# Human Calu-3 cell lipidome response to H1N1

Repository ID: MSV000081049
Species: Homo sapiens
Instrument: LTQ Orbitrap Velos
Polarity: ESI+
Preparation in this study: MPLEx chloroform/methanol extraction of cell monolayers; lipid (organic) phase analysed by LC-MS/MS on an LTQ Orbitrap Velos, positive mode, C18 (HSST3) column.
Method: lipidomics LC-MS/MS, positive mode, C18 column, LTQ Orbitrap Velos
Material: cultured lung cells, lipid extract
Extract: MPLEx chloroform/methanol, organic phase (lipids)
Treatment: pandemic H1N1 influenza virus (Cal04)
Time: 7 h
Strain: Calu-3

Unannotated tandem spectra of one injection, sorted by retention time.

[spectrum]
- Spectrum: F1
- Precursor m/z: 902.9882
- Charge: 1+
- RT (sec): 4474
374.3453 91
492.3579 89
548.5679 174
601.8788 137
603.6058 661
621.6268 109
843.6093 999
844.7512 128
867.7703 265
874.4506 82
884.9642 248
885.8798 288
888.5443 169
889.4276 116

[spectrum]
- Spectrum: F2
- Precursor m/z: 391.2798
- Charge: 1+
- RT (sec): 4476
71.0666 63
113.0722 226
148.9199 737
166.9502 197
261.0282 156
279.0562 999
373.3177 100

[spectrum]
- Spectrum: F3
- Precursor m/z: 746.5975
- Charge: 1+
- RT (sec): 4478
184.0091 999
547.4153 81
605.7220 75
727.9677 44
728.9105 42
729.6766 42

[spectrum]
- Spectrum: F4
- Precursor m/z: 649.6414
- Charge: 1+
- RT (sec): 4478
95.0843 372
97.0998 308
99.1152 171
109.0996 281
111.1155 209
113.1303 106
123.1151 160
137.1301 100
184.0735 66
239.2321 177
264.2690 60
297.2756 149
409.4002 71
649.6401 999

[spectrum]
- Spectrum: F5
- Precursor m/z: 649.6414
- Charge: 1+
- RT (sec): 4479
141.1396 189
155.1301 243
267.1182 237
337.3630 191
375.3696 214
477.3635 174
574.5350 213
589.2997 707
591.3271 338
593.4184 545
594.4991 156
619.4356 144
631.5060 999
632.5801 754

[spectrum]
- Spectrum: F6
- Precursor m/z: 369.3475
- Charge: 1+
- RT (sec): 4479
95.0845 167
109.0999 224
123.1154 115
135.1151 274
147.1149 349
149.1305 157
161.1304 308
175.1458 154
189.1613 116
215.1765 133
243.2074 115
259.2386 137
327.0738 121
369.3469 999

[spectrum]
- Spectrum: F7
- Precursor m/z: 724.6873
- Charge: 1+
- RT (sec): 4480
93.0690 110
95.0845 187
107.0839 86
119.0842 225
121.0993 136
129.0529 142
131.0836 104
133.0994 184
157.0986 102
203.1766 253
266.2798 166
269.2252 83
361.2686 999
364.2566 477

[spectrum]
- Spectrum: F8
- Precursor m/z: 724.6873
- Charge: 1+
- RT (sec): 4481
361.3282 245
364.2408 859
425.3803 103
647.4481 141
664.5465 134
666.4457 134
668.5220 84
679.4528 84
681.5736 218
694.8296 133
695.7148 88
706.5516 999
707.6221 687
715.7632 86

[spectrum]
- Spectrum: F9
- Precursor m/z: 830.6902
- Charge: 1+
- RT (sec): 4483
184.0272 999

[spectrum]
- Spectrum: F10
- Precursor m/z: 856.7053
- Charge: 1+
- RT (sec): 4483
183.9866 999

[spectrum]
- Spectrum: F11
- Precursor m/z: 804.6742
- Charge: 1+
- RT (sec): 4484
183.9599 999
185.0864 46
786.9167 64
787.8119 52

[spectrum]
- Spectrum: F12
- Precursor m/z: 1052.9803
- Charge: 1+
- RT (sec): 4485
570.3325 171
607.6926 125
770.8601 120
879.7511 140
971.0905 353
989.8700 177
993.1718 220
997.1503 218
1007.9299 132
1016.1428 140
1017.0726 164
1020.8435 196
1035.0770 999
1036.3162 363

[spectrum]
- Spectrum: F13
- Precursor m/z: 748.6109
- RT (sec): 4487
184.0094 999
185.0637 81
364.3056 67
729.8207 42
730.6719 99
731.6400 71

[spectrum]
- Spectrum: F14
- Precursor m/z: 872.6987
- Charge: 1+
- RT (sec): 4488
183.9925 999
575.5973 55
577.5809 41
784.9845 53
812.4364 59
813.5292 48
836.1263 91
838.7919 62
854.7822 210
855.7607 133

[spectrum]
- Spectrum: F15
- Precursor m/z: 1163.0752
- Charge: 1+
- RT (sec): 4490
389.9296 438
518.4581 430
716.4340 553
727.7987 581
782.8313 536
871.7548 486
1047.2129 830
1107.0796 747
1112.4943 675
1122.5891 764
1145.5797 999
1146.4160 844
1147.3856 467
1161.0260 482

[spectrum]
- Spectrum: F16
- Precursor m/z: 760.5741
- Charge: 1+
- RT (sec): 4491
184.0197 999
547.4341 51
742.9854 85
743.7393 107

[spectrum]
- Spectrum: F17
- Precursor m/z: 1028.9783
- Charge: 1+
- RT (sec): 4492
390.1064 125
647.6644 127
701.7213 128
729.8523 169
755.8173 255
867.1641 120
968.8962 204
970.2544 121
981.9407 98
990.5487 168
993.9913 145
1010.0411 208
1010.8865 512
1012.0507 999

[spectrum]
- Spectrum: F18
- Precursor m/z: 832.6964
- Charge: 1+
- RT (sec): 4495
183.9862 999
185.0688 300
186.0362 91
355.2040 92
758.5684 43
794.5518 70
814.7396 179
815.6982 96
827.1486 42

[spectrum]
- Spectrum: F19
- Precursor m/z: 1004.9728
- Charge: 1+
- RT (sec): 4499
427.0562 84
428.0764 104
621.5616 115
705.8451 99
730.9453 131
731.8033 99
843.0349 99
944.7136 154
945.7462 102
970.1301 493
976.3729 101
986.5410 393
988.0007 999
996.0468 157

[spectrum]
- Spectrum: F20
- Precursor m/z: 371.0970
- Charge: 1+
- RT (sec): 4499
106.0850 49
116.9664 72
149.0428 126
195.0334 317
266.9953 152
268.9747 53
281.0466 78
285.0059 999
299.0579 79
355.0652 330

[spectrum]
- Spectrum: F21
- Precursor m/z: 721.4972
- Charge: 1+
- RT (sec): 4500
184.0218 999
185.0395 144
267.0553 46
537.5974 43
594.6639 71
615.3995 50
661.5533 85
691.2428 42
692.7385 86
702.6805 52
703.7880 211
704.8127 53

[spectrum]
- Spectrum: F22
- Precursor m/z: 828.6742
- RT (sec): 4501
184.0046 999
184.9278 58
588.5953 43
716.7930 73
768.4827 60
769.6810 70
810.5939 113
811.5104 91

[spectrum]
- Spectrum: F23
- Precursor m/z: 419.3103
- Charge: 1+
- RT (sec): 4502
95.0845 86
109.1000 79
111.0901 63
117.0684 67
123.0789 69
123.1160 49
135.0788 262
149.0213 999
196.9610 46
343.9295 43
360.8325 62
401.2391 66
419.3102 163

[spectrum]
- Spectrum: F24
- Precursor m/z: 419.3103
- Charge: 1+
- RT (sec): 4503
85.1138 72
127.0164 451
149.0218 130
274.1167 57
275.0664 999
289.0153 63
293.1118 340
359.2565 80
383.2610 75
401.3289 350
402.2798 72

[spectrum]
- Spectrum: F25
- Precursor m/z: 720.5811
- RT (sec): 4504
183.9943 999
593.1023 44
594.4663 44
692.8768 41
701.7155 47
702.5988 112
703.5774 86

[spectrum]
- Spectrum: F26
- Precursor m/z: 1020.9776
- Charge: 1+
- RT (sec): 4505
95.0844 112
97.1001 72
109.0999 84
111.1155 40
123.1154 57
663.6196 999
719.6810 392

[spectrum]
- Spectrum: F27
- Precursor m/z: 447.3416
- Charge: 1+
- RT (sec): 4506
141.1614 535
289.0858 999
307.0714 308
387.2161 54
429.3612 158
430.3190 50
431.0956 69

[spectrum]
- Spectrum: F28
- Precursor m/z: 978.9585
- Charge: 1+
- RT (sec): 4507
574.5615 522
679.8631 331
691.9286 469
705.8204 999
745.6919 366
823.7888 294
855.6001 284
866.9316 349
918.8920 361
943.8331 307
946.4952 313
960.1062 364
961.0254 820
962.0604 911

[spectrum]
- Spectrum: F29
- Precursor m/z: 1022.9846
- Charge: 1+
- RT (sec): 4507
95.0844 182
96.0877 50
97.1000 133
109.0998 169
110.1031 51
111.1156 66
123.1154 106
267.2645 59
663.6194 298
664.6226 942
665.6250 999
719.6807 74
720.6847 330
721.6876 427

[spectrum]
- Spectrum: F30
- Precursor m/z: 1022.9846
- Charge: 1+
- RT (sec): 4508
663.7181 284
664.6982 999
665.6672 820
719.8229 54
720.7682 210
721.7422 221

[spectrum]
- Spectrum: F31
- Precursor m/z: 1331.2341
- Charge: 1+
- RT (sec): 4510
389.9963 128
552.6895 106
600.6275 170
1049.1000 130
1159.2931 91
1242.4252 103
1246.6476 139
1272.8413 228
1276.0668 115
1311.4059 107
1313.4662 399
1314.4618 999
1315.3615 729
1316.0098 102

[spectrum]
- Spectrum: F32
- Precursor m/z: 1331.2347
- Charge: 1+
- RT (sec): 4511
389.9408 522
765.5275 411
801.4062 560
817.8696 513
919.6479 805
1005.8473 398
1164.3296 371
1189.4412 373
1191.1614 574
1270.9862 346
1287.1665 640
1312.8816 538
1313.6951 999
1314.3193 748

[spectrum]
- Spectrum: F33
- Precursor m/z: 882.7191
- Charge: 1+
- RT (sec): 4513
184.0119 999
823.9039 80
850.9895 42
864.7258 96
865.7445 47

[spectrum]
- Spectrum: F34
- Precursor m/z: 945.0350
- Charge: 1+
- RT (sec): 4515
455.3274 135
697.6881 98
782.7677 193
853.5358 99
884.8092 190
885.7764 123
900.0653 144
903.1934 102
908.8955 146
910.2289 259
914.8285 172
926.0686 119
926.9185 425
928.0093 999

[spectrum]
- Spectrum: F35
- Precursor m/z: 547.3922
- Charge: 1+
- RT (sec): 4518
305.0907 999
323.0898 275
417.2201 93
435.2027 604
487.1606 48
489.2534 61
529.3575 178
530.4116 406
538.6878 44

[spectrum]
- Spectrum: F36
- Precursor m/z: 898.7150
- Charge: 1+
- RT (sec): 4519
184.0014 999
496.2813 102
549.6235 73
599.7633 191
601.6710 282
770.7141 82
798.4310 86
838.9874 118
839.5963 163
853.2096 78
863.9102 111
880.1017 160
880.8885 315
881.6958 809

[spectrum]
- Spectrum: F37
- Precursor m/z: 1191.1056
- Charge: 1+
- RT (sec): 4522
286.9680 59
330.9223 68
628.2676 60
699.6420 211
889.8724 999
917.9834 149
1118.9149 61
1131.9037 95
1148.2855 72
1154.4656 59
1173.2867 238
1174.8134 77
1178.0452 123
1181.9731 149

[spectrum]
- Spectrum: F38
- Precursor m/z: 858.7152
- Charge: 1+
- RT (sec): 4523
183.9669 999
185.0927 128
410.4608 60
840.4277 80
841.4407 178

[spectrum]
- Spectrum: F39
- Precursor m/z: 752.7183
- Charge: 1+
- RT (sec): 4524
361.3751 287
364.3303 298
389.3869 223
392.3211 999
554.9868 96
611.6933 167
676.5266 72
692.5488 97
694.0012 198
694.8158 61
709.6296 71
734.6305 574
735.5371 755
743.1715 67

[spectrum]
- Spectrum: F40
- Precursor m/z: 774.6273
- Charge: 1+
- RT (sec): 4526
183.9695 999
756.6471 43

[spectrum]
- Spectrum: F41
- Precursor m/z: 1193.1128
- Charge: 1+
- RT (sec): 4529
639.4788 296
670.6422 269
745.3068 216
823.9745 305
891.1411 212
892.0106 882
919.0931 267
963.9663 331
1115.4082 430
1130.8269 221
1133.7573 325
1148.5820 538
1175.2150 999
1176.1389 466

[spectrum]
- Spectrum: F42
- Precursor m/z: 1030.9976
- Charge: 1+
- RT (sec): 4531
426.0592 181
428.1266 128
602.5690 170
619.6151 147
647.8743 347
675.7642 154
757.9030 335
828.9823 137
940.4061 167
949.7974 172
971.8425 139
973.4103 162
1013.0909 900
1014.1007 999

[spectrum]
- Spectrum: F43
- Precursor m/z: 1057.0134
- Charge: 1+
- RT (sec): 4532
540.6638 201
667.7721 463
680.5554 243
865.0663 400
876.7321 999
902.4441 730
1002.1254 455
1016.8729 279
1019.5365 223
1022.2417 428
1023.1747 709
1038.6106 541
1040.0618 308
1054.9683 264

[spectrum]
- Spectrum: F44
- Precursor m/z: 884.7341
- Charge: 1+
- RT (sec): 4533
184.0868 999
185.0754 45
787.0652 41
824.9196 49
826.8525 61
866.5399 146
867.6184 233

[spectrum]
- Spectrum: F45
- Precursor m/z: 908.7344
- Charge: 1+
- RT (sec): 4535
184.0270 999
429.1192 193
607.7788 600
625.5411 191
626.3429 133
725.7960 196
796.8203 219
848.6324 358
849.7666 906
850.5841 278
863.2229 135
867.0239 179
890.5211 592
891.6555 383

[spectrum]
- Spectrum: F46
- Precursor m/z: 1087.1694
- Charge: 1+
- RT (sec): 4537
692.8832 588
718.2137 775
732.7869 556
797.8094 518
845.7476 999
890.4780 437
1027.0297 785
1027.9655 895
1036.7292 764
1038.2500 903
1047.0049 540
1061.9854 796
1064.9414 758
1068.9404 770

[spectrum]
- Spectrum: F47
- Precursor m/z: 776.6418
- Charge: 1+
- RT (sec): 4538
184.0631 999
185.1367 44
392.3567 90
588.9038 56
591.5020 167
652.7222 50
733.6776 98
742.9016 45
758.8376 259
760.0338 156
767.9539 55

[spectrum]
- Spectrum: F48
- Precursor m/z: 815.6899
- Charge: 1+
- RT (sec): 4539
184.0570 999
409.6533 150
540.3351 65
573.4780 84
714.0465 82
720.5057 75
755.8989 157
756.7290 212
779.9508 64
783.3496 74
787.8730 60
797.7939 828
798.6989 117
806.5994 81

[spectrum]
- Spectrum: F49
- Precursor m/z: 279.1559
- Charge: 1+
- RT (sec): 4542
95.0842 392
107.0843 229
109.0997 324
121.0994 197
123.0788 338
123.1156 251
135.1149 260
149.0212 999
149.1303 182
201.0436 452
205.9703 206
219.0525 220
261.1567 414
261.2158 225

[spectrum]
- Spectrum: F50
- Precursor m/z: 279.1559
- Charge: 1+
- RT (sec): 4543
111.0604 49
113.1057 47
123.0152 63
149.0485 277
167.0795 244
190.0143 94
191.1281 113
201.2069 72
203.0844 51
205.0408 999
219.0447 526
233.1766 164
237.1064 137
261.1676 575

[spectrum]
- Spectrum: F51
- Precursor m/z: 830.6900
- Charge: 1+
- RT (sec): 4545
184.0075 999

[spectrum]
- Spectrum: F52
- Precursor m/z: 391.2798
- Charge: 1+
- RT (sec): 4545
113.1304 283
148.9955 888
166.9563 175
261.1707 289
279.1403 999
331.1409 43
373.2813 95

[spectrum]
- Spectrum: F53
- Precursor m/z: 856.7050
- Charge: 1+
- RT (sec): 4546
183.9835 999

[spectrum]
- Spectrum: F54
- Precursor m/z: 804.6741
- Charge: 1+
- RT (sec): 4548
184.0251 999
744.5122 57
786.6582 81

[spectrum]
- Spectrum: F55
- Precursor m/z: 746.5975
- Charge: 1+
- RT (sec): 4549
183.9549 999
547.2933 68
605.6818 151
728.6753 52

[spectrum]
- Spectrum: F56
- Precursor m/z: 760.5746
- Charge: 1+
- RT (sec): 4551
184.0310 999
547.4269 64
619.7126 42
742.5481 78
743.6327 79

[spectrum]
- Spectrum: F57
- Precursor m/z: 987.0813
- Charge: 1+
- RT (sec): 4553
390.1038 173
424.0376 103
577.5856 108
603.6552 217
677.4984 116
687.6978 525
736.5292 107
744.9597 106
942.0111 134
945.2035 123
952.0115 118
969.3154 634
970.1656 999
971.1926 113

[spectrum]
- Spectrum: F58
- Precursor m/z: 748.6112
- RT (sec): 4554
184.0253 999
185.0368 63
364.2201 127
385.3135 55
730.2737 78
731.5383 75

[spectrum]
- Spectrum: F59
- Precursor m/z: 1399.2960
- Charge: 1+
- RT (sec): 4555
385.2694 176
670.7914 183
681.6824 196
846.8552 200
886.2568 294
1147.0045 263
1337.2255 251
1340.3123 202
1354.0668 710
1364.6307 270
1367.9122 202
1381.1482 307
1382.3591 406
1383.4772 999

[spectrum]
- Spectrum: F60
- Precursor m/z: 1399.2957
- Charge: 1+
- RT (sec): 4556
712.3741 639
783.9331 778
1010.7841 795
1096.1371 734
1249.2800 645
1335.2592 999
1341.3900 598
1349.8938 553
1354.6338 818
1359.5929 696
1368.8101 962
1370.1241 633
1381.3986 750
1382.5581 865

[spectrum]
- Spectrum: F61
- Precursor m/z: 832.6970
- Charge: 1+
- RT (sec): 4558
183.9873 999
185.0846 243
186.0745 65
355.1653 76
774.6359 89
814.7141 52
815.6052 64

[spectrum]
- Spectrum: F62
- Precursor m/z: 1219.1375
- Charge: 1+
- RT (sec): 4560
398.1844 119
659.4501 85
679.2449 156
850.7167 88
890.0790 167
917.9534 999
968.5863 108
1125.1998 94
1162.0488 93
1176.9854 288
1200.5527 152
1201.5143 226
1202.4191 186
1216.8881 81

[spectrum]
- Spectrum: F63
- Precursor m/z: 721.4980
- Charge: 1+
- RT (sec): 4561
184.0162 999
185.0085 150
661.4495 80
703.1903 139
703.9587 119

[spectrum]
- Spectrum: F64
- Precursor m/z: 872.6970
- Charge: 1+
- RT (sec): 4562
184.0216 999
504.4858 48
575.7036 74
599.5576 107
601.7858 42
812.5052 59
813.6428 78
836.8802 63
854.7432 113
855.8333 248

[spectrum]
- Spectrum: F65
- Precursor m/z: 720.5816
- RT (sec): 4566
183.9736 999
660.4037 41
702.5625 110
703.5778 63

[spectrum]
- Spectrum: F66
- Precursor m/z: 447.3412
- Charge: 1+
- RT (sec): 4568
99.1235 106
141.0680 569
149.0079 52
289.1899 999
307.2674 272
405.1965 42
429.4050 162
430.4191 63

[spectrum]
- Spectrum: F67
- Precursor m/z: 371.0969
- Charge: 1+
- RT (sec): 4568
106.0851 74
111.0424 47
116.9665 82
129.0529 54
149.0428 88
195.0333 371
266.9955 174
268.9754 43
281.0461 50
285.0060 999
299.0566 70
355.0651 588

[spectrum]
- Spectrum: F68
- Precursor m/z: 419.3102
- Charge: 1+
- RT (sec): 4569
95.0844 54
109.0997 62
117.0685 69
121.1002 57
123.0789 55
123.1174 47
135.0788 222
149.0213 999
234.0816 44
360.8301 102
361.1687 61
419.3099 282

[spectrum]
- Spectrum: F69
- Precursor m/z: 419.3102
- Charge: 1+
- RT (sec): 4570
85.1021 112
127.0984 405
149.0000 129
275.0879 999
289.2333 44
293.1615 366
359.2791 124
361.3001 61
363.2686 49
401.4354 254
402.3893 174

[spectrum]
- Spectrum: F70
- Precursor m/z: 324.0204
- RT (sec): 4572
263.9649 999
264.9872 445
305.3340 95
306.1631 341
307.1212 61

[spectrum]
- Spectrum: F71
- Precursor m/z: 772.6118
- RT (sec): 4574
184.0008 999
504.4084 45
701.5719 52
713.6810 135
729.6002 96
736.7974 64
754.5486 159
755.7811 97

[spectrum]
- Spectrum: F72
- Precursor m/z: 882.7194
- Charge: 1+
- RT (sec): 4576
184.0404 999
616.6199 52
770.8949 68
823.8362 110
863.9285 40
864.9915 88

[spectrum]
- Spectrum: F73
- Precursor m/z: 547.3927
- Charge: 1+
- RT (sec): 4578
133.0842 98
193.0101 142
263.0156 112
305.1342 999

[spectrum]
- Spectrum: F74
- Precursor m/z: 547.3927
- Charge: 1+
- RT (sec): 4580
305.1194 999
323.2145 187
417.1797 107
435.2154 469
487.3306 65
489.3196 60
529.5942 202
530.4203 401
539.1035 43

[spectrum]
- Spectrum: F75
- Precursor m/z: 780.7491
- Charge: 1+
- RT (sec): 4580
106.8794 182
141.1859 163
146.9799 338
153.0647 153
184.0706 999
224.1778 175
301.8978 180
331.2582 158
625.1747 166

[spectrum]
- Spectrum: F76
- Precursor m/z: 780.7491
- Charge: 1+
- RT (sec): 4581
184.0099 187
390.6627 149
392.3364 539
514.4902 138
553.3289 128
720.5063 407
721.5399 999
737.7922 207
743.5245 151
749.8657 178
752.2284 206
762.5496 761
763.6447 712
764.7186 174

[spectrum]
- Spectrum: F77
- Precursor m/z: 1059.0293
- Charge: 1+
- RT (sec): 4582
720.7766 297
806.6674 294
946.9114 661
956.9834 303
970.3063 607
998.9706 362
1000.6038 383
1013.1310 516
1023.0327 999
1024.2244 778
1027.3909 456
1040.8051 507
1042.0540 755
1050.1204 898

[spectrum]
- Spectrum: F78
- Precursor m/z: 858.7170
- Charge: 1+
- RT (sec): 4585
184.0003 999
185.1214 127
839.9640 44
840.6951 50
841.5673 95

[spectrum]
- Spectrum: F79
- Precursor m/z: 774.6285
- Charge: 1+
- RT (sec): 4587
183.9469 999
390.2829 46
716.7073 42
731.6298 108
756.7152 81

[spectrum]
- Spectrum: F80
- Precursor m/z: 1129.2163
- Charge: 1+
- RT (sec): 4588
574.7322 262
724.8569 210
791.9161 316
810.9642 262
814.9490 435
1022.9673 237
1068.9999 238
1069.7065 250
1078.3522 797
1081.3049 259
1087.1782 245
1098.9442 233
1099.9894 339
1110.9900 999

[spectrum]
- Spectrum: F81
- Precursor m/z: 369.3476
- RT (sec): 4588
109.0999 76
135.1150 116
147.1148 128
149.0428 210
149.1305 72
161.1303 139
175.1456 70
203.1764 61
243.2071 67
259.2386 67
281.0472 76
299.0576 98
327.0735 229
369.3467 999

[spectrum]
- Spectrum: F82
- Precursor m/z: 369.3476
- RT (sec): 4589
135.0818 166
146.9817 166
161.0585 181
175.0588 155
189.1951 206
203.1325 222
233.2429 158
243.1450 355
257.2831 183
259.1448 157
280.9780 999
287.2489 193
327.0899 149
351.1969 409

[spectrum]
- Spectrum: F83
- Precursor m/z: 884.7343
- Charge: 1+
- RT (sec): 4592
184.0314 999
616.5472 40
773.0363 42
824.7391 66
848.5310 44
866.2684 85
866.9021 88
868.0255 42

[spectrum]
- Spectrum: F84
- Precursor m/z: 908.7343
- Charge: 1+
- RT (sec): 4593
184.0659 895
430.1180 100
431.3428 108
506.0562 117
607.7178 352
625.5643 104
649.6213 154
723.6434 122
823.7996 173
848.7186 461
849.7800 999
850.9348 195
890.9517 141
891.8516 190

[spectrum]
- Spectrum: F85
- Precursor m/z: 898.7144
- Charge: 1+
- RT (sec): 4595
184.0271 611
465.4730 63
520.3823 127
599.5977 225
601.7150 329
630.6244 79
774.6874 71
837.7844 64
839.6609 149
863.7588 187
864.7305 101
880.3851 280
881.7797 999
895.4438 66

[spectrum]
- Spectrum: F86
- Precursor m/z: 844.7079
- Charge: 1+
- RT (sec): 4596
183.9464 999
464.4997 91
490.3494 56
606.5287 47
720.7159 65
783.0291 89
786.5273 40
822.8176 47
826.2694 92
827.0743 113

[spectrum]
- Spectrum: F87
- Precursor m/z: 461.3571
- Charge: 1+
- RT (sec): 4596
95.0845 110
97.0999 79
109.0999 110
123.1153 102
135.1154 126
137.9979 91
149.0212 650
179.0237 143
205.9629 74
222.9734 999
223.9748 403
224.9765 198
459.1851 71
461.3595 133

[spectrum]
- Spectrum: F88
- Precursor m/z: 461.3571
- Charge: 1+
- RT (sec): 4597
141.1855 220
155.0052 237
289.1026 434
303.1944 366
307.2738 273
321.3318 128
400.7543 231
401.3818 307
403.3445 384
405.3859 187
415.3754 192
443.3190 999
444.3038 576
459.1976 109

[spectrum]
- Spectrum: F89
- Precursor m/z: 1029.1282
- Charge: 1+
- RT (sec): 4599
389.4081 112
424.1816 134
579.6427 126
772.5585 115
917.0392 110
930.3597 158
969.0304 128
969.9678 183
970.7729 215
984.2721 122
993.8268 136
998.9014 190
1010.8865 447
1012.1050 999

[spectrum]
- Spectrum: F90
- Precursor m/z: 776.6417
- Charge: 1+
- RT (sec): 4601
184.0329 999
185.0643 53
390.3796 51
392.2404 57
492.3190 43
591.4611 146
758.5765 85
759.6542 113
774.2844 42

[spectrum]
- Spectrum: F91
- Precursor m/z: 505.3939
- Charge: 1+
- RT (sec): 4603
393.2347 71
411.1314 72
429.1931 66
445.0777 286
446.3078 106
447.2096 179
459.1776 74
463.3857 73
469.2921 159
487.3892 999
488.3555 706
496.1624 85
496.8874 247
497.5080 72
